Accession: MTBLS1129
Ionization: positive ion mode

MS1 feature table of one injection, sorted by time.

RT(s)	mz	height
65	241.156	3.8e3
66	185.023	4.9e3
66	189.007	4.6e3
67	216.086	2.7e3
68	129.980	3.1e3
68	220.023	4.4e3
69	182.986	3.4e3
69	145.002	2.8e3
69	289.927	3.1e3
70	218.154	8.4e3
70	165.047	5.9e3
70	239.966	3.1e3
71	279.092	4.6e3
71	175.048	3.1e3
71	130.016	3.1e3
71	185.023	5.3e3
72	220.026	5.0e3
72	316.052	5.7e3
72	236.999	3.6e3
72	129.981	3.0e3
73	272.936	4.1e3
74	307.908	2.9e3
74	158.962	6.4e3
75	145.005	2.8e3
75	290.086	2.3e4
75	153.067	3.0e3
76	145.002	2.9e3
76	257.069	2.8e3
77	232.927	5.4e3
77	130.016	3.1e3
77	348.070	7.7e3
78	273.955	1.0e4
78	357.082	2.8e3
79	218.148	1.3e4
79	218.977	4.0e3
79	255.010	3.0e3
80	236.999	3.5e3
80	185.559	2.8e3
81	279.092	4.5e3
81	137.971	3.1e3
81	218.151	1.0e4
82	110.010	2.3e4
82	357.083	2.8e3
82	158.028	2.3e4
82	112.979	4.3e3
83	185.116	5.0e3
83	255.013	2.9e3
84	239.966	3.0e3
84	274.968	2.7e3
84	156.040	5.3e3
84	218.977	3.7e3
84	279.910	2.9e3
85	272.936	4.4e3
85	239.969	2.7e3
86	308.047	8.9e3
87	369.016	3.5e3
88	322.054	7.1e3
89	154.022	7.6e3
89	205.022	6.0e3
89	368.052	5.9e3
89	388.043	5.4e3
89	337.063	5.4e3
89	423.013	3.0e3
89	234.028	3.0e3
89	355.073	2.7e3
89	135.031	9.1e3
89	370.031	6.6e3
89	309.044	6.2e3
89	429.607	3.6e3
89	499.990	2.7e3
89	371.051	1.8e4
89	193.004	9.0e3
89	269.089	8.7e3
89	638.111	8.6e3
89	621.119	8.2e3
89	412.077	8.1e3
89	422.103	6.8e3
89	222.040	5.8e3
89	482.998	5.8e3
89	369.012	3.8e3
90	119.036	1.5e4
90	237.989	7.0e3
90	222.043	6.0e3
90	159.028	1.6e4
90	429.068	7.5e3
91	141.002	1.9e4
91	88.953	1.9e4
91	77.039	1.3e4
91	285.104	1.2e4
91	198.941	1.1e4
91	163.028	9.9e3
91	188.920	9.3e3
91	259.993	7.5e3
91	231.909	7.4e3
91	350.835	6.9e3
91	288.066	6.8e3
91	100.112	6.2e3
91	368.845	3.8e3
91	467.023	3.3e3
91	317.055	3.3e3
91	302.080	3.0e3
92	325.915	2.7e3
93	112.007	3.6e3
93	239.969	3.3e3
97	218.977	4.3e3
97	255.010	2.8e3
98	101.951	2.8e3
98	239.966	3.2e3
98	236.999	3.1e3
98	274.965	2.8e3
98	279.910	2.7e3
98	272.936	4.3e3
100	325.919	3.1e3
100	357.080	2.8e3
100	157.103	2.7e3
101	239.969	3.4e3
101	157.106	2.8e3
101	235.049	5.5e3
101	158.962	6.2e3
102	128.020	1.8e4
103	145.003	3.3e3
103	290.945	8.1e3
103	203.034	7.8e3
103	162.008	4.0e3
103	290.086	3.6e3
103	257.979	6.6e3
103	185.560	3.1e3
103	236.999	2.9e3
104	160.988	1.2e4
104	273.955	1.2e4
104	274.965	3.0e3
104	118.124	8.6e3
104	289.927	3.2e3
105	220.026	6.2e3
105	130.017	3.1e3
105	239.966	3.0e3
105	79.019	6.6e3
105	187.057	4.8e3
106	291.060	1.5e4
106	334.027	5.0e3
106	112.051	4.4e3
106	293.076	3.4e3
107	275.077	2.3e4
107	159.027	7.9e3
107	202.014	4.3e3
107	134.118	1.1e4
107	279.096	4.8e3
108	350.659	4.2e3
109	239.969	3.3e3
109	290.946	7.0e3
109	184.004	5.7e3
109	158.961	5.4e3
109	297.109	3.0e3
110	297.105	2.9e3
110	146.060	5.7e3
110	231.907	3.9e3
110	192.066	1.0e4
110	209.092	5.1e3
110	174.053	2.7e3
111	167.013	8.6e3
111	321.107	3.9e3
111	231.910	3.5e3
111	603.260	3.1e3
111	184.028	7.6e3
111	351.164	4.5e3
112	383.015	3.2e3
112	630.084	2.3e4
112	338.048	6.3e3
112	652.063	3.2e3
112	347.048	3.0e3
112	346.035	2.4e4
112	355.039	2.0e4
112	542.067	2.0e4
112	327.061	1.9e4
112	136.063	1.3e4
112	653.108	1.2e4
112	334.520	9.8e3
112	668.027	7.7e3
112	388.011	6.0e3
112	330.058	3.8e3
112	374.007	2.9e3
112	325.508	2.8e3
112	269.358	2.8e3
113	112.052	1.9e4
113	397.016	4.7e3
113	124.087	3.4e3
113	247.167	3.3e3
113	574.129	2.7e3
113	354.030	2.0e4
113	669.105	1.6e4
113	153.041	8.3e3
113	335.058	6.6e3
113	556.004	6.2e3
113	518.056	4.9e3
113	363.035	4.2e3
113	324.059	3.7e3
113	307.065	3.4e3
113	479.578	1.6e4
113	354.527	4.1e3
114	499.053	4.1e3
